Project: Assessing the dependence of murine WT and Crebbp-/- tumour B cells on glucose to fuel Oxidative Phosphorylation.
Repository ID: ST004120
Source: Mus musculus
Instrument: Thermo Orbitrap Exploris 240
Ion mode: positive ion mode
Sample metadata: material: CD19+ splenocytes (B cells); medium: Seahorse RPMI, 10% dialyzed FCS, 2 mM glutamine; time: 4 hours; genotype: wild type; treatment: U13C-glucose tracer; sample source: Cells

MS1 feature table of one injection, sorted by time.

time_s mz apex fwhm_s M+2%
544 320.992 1.2e5 6 -
544 635.153 1.2e5 6 -
544 342.975 9.7e4 5 -
544 468.028 7.4e4 6 -
544 657.135 7.3e4 4 -
544 446.034 7.0e4 6 -
544 326.997 6.8e4 5 -
544 453.074 6.0e4 8 -
544 710.076 5.7e4 8 -
544 554.100 4.6e4 6 -
545 305.027 7.8e5 8 -
545 343.012 3.4e5 7 -
545 446.047 2.9e5 7 -
545 220.004 2.8e5 9 -
545 327.009 2.7e5 8 -
545 494.134 2.6e5 8 -
545 565.084 2.3e5 6 -
545 466.021 2.2e5 6 -
545 488.003 1.1e5 6 -
545 706.103 1.0e5 4 -
545 587.066 9.3e4 5 -
545 347.229 5.8e4 8 -
545 483.994 5.5e4 5 -
546 194.085 9.3e5 6 -
546 569.056 1.3e5 10 -
546 431.092 1.1e5 8 -
546 564.202 4.9e4 6 -
547 559.158 1.7e5 7 -
547 444.961 1.1e5 4 -
547 545.988 6.8e4 6 -
547 262.051 5.8e4 8 -
547 422.979 1.7e5 5 -
547 639.125 1.6e5 4 -
547 401.918 1.5e5 4 -
547 283.967 1.2e5 5 -
547 321.952 1.1e5 3 -
547 239.149 4.8e4 33 -
547 500.981 4.2e4 4 -
548 299.970 1.8e5 5 -
548 261.985 1.0e5 5 -
